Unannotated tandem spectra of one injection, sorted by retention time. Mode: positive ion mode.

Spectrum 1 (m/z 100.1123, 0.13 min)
strong (>30%): 55.054 83.083

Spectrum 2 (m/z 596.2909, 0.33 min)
strong (>30%): 155.063 173.072 217.096 389.164 433.184 561.226 579.233
medium (5-30%): 235.105 327.129 345.137 451.195 516.281
weak (<5%): 261.121 323.153 543.220

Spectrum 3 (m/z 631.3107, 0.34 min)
strong (>30%): 155.070 217.107 433.207 631.313
medium (5-30%): 173.081 261.136 316.153 327.145 345.156 389.181 424.202 477.232 549.773 558.765 561.253 605.278 613.795 622.799
weak (<5%): 111.044 208.102 527.762 587.271

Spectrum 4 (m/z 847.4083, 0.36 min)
strong (>30%): 847.411
medium (5-30%): 155.071 173.080 217.107 389.180 433.207 605.275 649.305 662.617
weak (<5%): 261.130 345.156 434.222 477.228 561.259 649.337 661.615 693.326 743.863 777.342 821.368 829.897 838.906

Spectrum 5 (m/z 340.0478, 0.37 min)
strong (>30%): 177.043 179.042 181.039
medium (5-30%): 71.038 88.066 155.070 173.081 196.074 217.106 323.162 323.182
weak (<5%): 127.935 305.144

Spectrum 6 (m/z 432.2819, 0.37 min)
strong (>30%): 415.253
medium (5-30%): 89.061 133.086 173.127 177.113 265.178
weak (<5%): 221.139

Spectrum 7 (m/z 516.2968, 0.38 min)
strong (>30%): 155.071 499.039 516.294
medium (5-30%): 112.895 173.079 186.991 217.105 499.179

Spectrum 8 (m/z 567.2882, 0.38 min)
strong (>30%): 567.287
medium (5-30%): 112.902 114.898 155.070 173.082 217.107 344.976 355.071 433.200 477.234 549.763 565.354
weak (<5%): 111.045 316.149 323.168

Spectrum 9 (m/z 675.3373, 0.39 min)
strong (>30%): 649.304 675.340
medium (5-30%): 112.895 114.898 136.941 155.071 173.079 207.989 234.914 261.130 262.750 268.833 286.801 292.874 294.881 338.685 468.570 511.151 577.219 577.259 605.294 622.447

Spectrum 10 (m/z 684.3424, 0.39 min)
strong (>30%): 112.895 136.940 234.915 292.874 308.853 433.203 488.830 586.808 649.305 684.340
medium (5-30%): 114.895 217.107 316.913 316.929 332.902 334.689 364.741 390.846 392.904 433.671 625.209 667.316

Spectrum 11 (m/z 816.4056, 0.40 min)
strong (>30%): 112.897 136.939 234.920 268.832 292.873 308.853 310.847 316.919 332.893 390.855 440.738 464.786 472.855 522.746 538.727 562.760 620.715 620.742 636.691 718.616 718.684 718.720

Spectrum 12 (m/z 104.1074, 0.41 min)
strong (>30%): 58.068 60.084 104.109
weak (<5%): 59.075

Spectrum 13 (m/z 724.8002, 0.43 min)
strong (>30%): 234.916 332.893 528.847 626.820 724.799
medium (5-30%): 136.940 430.870

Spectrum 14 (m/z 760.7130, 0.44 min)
strong (>30%): 286.806 292.879 308.844 332.892 368.871 406.825 466.777 466.903 482.760 482.916 504.799 564.756 564.813 564.883 580.733 580.908 662.731 662.755 662.787 760.705
medium (5-30%): 562.768 662.812

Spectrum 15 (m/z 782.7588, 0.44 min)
strong (>30%): 292.877 308.850 488.827 504.800 586.807 602.779 684.781 782.762
medium (5-30%): 112.895 136.940 210.871 218.942 234.918 316.924 332.897 390.853 406.824 414.897 528.848 610.852 626.817
weak (<5%): 236.918

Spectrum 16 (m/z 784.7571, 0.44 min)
strong (>30%): 310.850 392.908 490.822 588.805 604.773 784.758
medium (5-30%): 234.915 292.878 294.875 294.930 308.853 316.922 332.897 392.848 408.821 490.881 506.794 586.800 588.854 686.781 686.844 724.714

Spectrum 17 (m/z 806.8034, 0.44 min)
strong (>30%): 234.917 316.921 332.893 414.894 512.872 528.849 610.852 626.820 806.805
medium (5-30%): 136.940 218.942 430.872 708.830

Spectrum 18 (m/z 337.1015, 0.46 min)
strong (>30%): 136.939 138.938 236.915 238.913 337.104
medium (5-30%): 94.929 96.928 140.935 176.874 178.872 254.974 255.007 292.884

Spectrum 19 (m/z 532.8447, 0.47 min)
strong (>30%): 136.939 138.939 176.875 178.874 236.913 334.894 336.895 352.883 374.826 434.856 472.800
medium (5-30%): 234.913 238.907 270.946 290.894 292.875 368.855 372.826 434.891 434.952 488.830 532.840

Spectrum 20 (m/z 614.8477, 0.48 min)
strong (>30%): 136.942 176.875 178.876 236.918 356.862 418.886 456.834 516.870 554.803 570.830
medium (5-30%): 138.939 234.919 318.876 318.918 332.893 334.894 368.855 374.856 510.806 514.877 516.829 614.850

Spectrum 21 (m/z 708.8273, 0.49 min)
strong (>30%): 136.940 234.917 316.921 332.896 414.899 512.871 550.832 610.842 648.816 708.827
medium (5-30%): 176.874 218.943 254.889 332.919 354.874 390.725 414.909 528.850 604.724 610.859 610.884 648.692

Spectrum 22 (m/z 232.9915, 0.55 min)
strong (>30%): 232.993
weak (<5%): 69.047 91.057 112.964 146.871 151.123

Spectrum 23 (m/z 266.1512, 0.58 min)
strong (>30%): 266.154
medium (5-30%): 87.045 116.052 165.003 249.137 249.184 251.134
weak (<5%): 71.090 72.085 99.044 101.060 166.133 249.146

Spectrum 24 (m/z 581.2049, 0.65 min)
strong (>30%): 167.153 195.034 437.196
medium (5-30%): 116.968 134.975 162.101 167.007 167.082 167.121 416.210 437.186 438.191 439.192 453.165 475.163 477.143 535.155 535.185 581.200

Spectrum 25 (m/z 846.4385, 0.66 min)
strong (>30%): 415.211 432.238
medium (5-30%): 119.086 281.139 846.440
weak (<5%): 135.081

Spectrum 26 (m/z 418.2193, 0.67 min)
strong (>30%): 119.086 120.090 121.094 418.220
medium (5-30%): 122.099 135.079 260.099 283.158 327.151 383.217 401.179

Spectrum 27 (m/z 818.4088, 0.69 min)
strong (>30%): 415.211 432.239
medium (5-30%): 119.086 387.175 404.203 453.172 633.575 818.420

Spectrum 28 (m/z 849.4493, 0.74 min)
strong (>30%): 415.212 416.215 417.217 418.220 433.243 434.244 849.454
medium (5-30%): 119.086 120.089 135.080 281.137 282.144 432.237 435.248 453.167
weak (<5%): 437.197

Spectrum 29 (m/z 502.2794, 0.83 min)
strong (>30%): 88.077 415.211 502.279
medium (5-30%): 119.086
weak (<5%): 135.081 281.139

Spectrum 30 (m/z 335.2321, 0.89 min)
strong (>30%): 59.062 335.228
medium (5-30%): 256.972

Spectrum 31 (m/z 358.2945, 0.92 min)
strong (>30%): 341.094 358.296
medium (5-30%): 85.030 256.964
weak (<5%): 152.064 229.043 274.973 299.224

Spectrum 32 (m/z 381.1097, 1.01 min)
strong (>30%): 381.111
medium (5-30%): 172.945 260.959
weak (<5%): 98.978 102.971 154.932 195.037 200.969 214.958 214.990 216.931 216.951 216.986 233.002 238.872 239.001 240.986 258.975 321.140 336.914 339.943 364.287

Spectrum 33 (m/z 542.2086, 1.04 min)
strong (>30%): 469.116 524.886 525.178
medium (5-30%): 210.951 320.919 322.917 413.053 542.206
weak (<5%): 98.985 208.951 337.023

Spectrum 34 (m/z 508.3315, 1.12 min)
strong (>30%): 272.258 508.333
medium (5-30%): 116.969 195.036 196.038 491.292
weak (<5%): 254.248

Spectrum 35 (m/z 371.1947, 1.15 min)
strong (>30%): 59.063 371.197
medium (5-30%): 195.036 268.265
weak (<5%): 116.966

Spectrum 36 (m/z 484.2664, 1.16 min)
strong (>30%): 88.076 263.127 397.202 467.363 484.266
medium (5-30%): 119.085 133.088 327.197
weak (<5%): 135.089

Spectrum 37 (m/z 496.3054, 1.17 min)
strong (>30%): 100.112 263.126 397.199 496.304
medium (5-30%): 119.085
weak (<5%): 83.086 283.179

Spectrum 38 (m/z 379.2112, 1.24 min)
strong (>30%): 100.114 101.117 149.025 214.954 256.962 258.955
medium (5-30%): 55.058 83.088 84.096 154.936 196.938 198.959 215.008 249.075 254.904 257.000 257.973 279.101 280.094 310.031 319.010 379.208

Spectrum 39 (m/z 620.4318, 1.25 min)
strong (>30%): 620.437
medium (5-30%): 277.214 584.231 603.412
weak (<5%): 89.060 121.063 133.085 177.111 191.101 233.196 253.146 303.230 471.740 491.289 491.309 540.424 603.386

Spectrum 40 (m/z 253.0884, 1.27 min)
strong (>30%): 59.063 116.968 195.036
medium (5-30%): 134.979 253.092

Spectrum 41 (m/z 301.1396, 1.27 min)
strong (>30%): 301.140
medium (5-30%): 165.978 180.980 284.224
weak (<5%): 116.032 132.934 162.128 188.995 223.971 238.995 240.986 241.043 245.065 283.279 284.175 284.293

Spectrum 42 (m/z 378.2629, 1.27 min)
strong (>30%): 100.113 279.095 378.259
medium (5-30%): 83.087 201.044 214.958 255.981 256.962 257.968 263.203

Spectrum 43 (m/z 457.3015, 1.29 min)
strong (>30%): 59.062 457.306
medium (5-30%): 292.996 299.176 337.211 396.986 399.251
weak (<5%): 161.135 256.964 276.937 296.295 314.985 374.933 398.195

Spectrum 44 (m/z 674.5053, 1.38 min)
strong (>30%): 674.496
medium (5-30%): 243.228 601.254 614.201 657.327 657.470 657.504
weak (<5%): 89.059 133.096 177.112 503.308

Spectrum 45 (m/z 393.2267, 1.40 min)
strong (>30%): 340.294 358.304
medium (5-30%): 81.070 100.114 149.020 149.028 194.902 248.245 266.255 272.941 356.303 357.298 358.239 376.298 376.320 393.222
weak (<5%): 248.252 284.266 332.990

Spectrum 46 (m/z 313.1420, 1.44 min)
strong (>30%): 91.055 149.023
medium (5-30%): 59.063 121.026 182.091 205.081 205.087 271.949

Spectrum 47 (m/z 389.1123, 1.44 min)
strong (>30%): 116.968 195.035
medium (5-30%): 371.056

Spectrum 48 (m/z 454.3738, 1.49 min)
strong (>30%): 283.175 437.343 454.371
medium (5-30%): 89.061 133.087 149.023 177.110 243.234 437.363
weak (<5%): 57.074 195.123 265.244 419.233 435.953 437.255 437.438

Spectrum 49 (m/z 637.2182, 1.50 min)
strong (>30%): 637.216
medium (5-30%): 59.062
weak (<5%): 349.161 517.350 577.175 619.429 620.437 635.159

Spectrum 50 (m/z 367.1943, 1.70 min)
strong (>30%): 367.194
medium (5-30%): 59.065 309.037
weak (<5%): 88.078 119.023 191.037 195.035 263.016 279.108 280.094

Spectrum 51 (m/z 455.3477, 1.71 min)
strong (>30%): 314.275
medium (5-30%): 59.063 313.287 437.283
weak (<5%): 195.044 232.991 313.267 373.212 397.346

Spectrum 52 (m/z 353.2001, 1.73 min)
strong (>30%): 232.984 293.005 293.180
medium (5-30%): 146.875 148.887 294.186 311.182
weak (<5%): 234.004 293.214

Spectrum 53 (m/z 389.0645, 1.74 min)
strong (>30%): 195.036
medium (5-30%): 116.968 134.979 371.053 389.066

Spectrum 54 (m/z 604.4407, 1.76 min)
strong (>30%): 604.439
medium (5-30%): 447.255 544.338 587.410
weak (<5%): 89.062 133.087 165.092 177.113 221.136 261.221 265.162 305.244 305.263 349.268 439.192 507.437 519.313 543.376 602.517

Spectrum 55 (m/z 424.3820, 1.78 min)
strong (>30%): 239.150 407.337
medium (5-30%): 89.061 133.086 177.113 407.258

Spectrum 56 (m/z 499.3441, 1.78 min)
strong (>30%): 457.150 499.349
medium (5-30%): 184.072 186.078 250.986 372.979 373.971
weak (<5%): 185.073 187.078 345.928 393.186 439.162 481.355

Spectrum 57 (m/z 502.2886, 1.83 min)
strong (>30%): 459.246 502.287
medium (5-30%): 164.008 339.288
weak (<5%): 120.965 361.271 441.988 443.285 485.354

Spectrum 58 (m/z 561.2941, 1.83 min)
strong (>30%): 501.181
medium (5-30%): 343.192 502.191 544.393 561.301
weak (<5%): 519.196

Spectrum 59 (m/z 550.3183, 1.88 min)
strong (>30%): 184.073 533.286
medium (5-30%): 119.086 135.080 149.021 207.060 235.142 237.161 279.128 309.128 341.133 399.183 413.197

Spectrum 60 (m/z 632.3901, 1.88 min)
strong (>30%): 632.393
medium (5-30%): 100.113 119.084 237.167 309.144 327.224 533.288 533.348
weak (<5%): 59.066 83.093 195.042 254.091 279.118 297.135 327.245 328.218 328.228 533.373

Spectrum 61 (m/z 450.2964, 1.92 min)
strong (>30%): 450.295
medium (5-30%): 278.284 296.299 376.271
weak (<5%): 81.061 88.082 116.964 155.009 155.069 195.036 296.282 391.275 432.273 432.294

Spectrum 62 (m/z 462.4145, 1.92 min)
strong (>30%): 100.113 290.283 308.293 343.194 402.205 462.413
medium (5-30%): 83.088 195.036 247.233 341.022 342.215 363.309 388.256 402.236 444.287 445.141
weak (<5%): 149.151 267.163 319.219 401.196

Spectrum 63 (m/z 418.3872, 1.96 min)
strong (>30%): 100.113 383.316 418.389
medium (5-30%): 309.277 401.323
weak (<5%): 281.284

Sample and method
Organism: Mus musculus
Strain: BTBR
Material: sciatic nerve
Genotype: wild type
Method: QTOF positive mode
Treatment: high-fat diet (54% kcal lard)
Time: 36 weeks of age
Dataset: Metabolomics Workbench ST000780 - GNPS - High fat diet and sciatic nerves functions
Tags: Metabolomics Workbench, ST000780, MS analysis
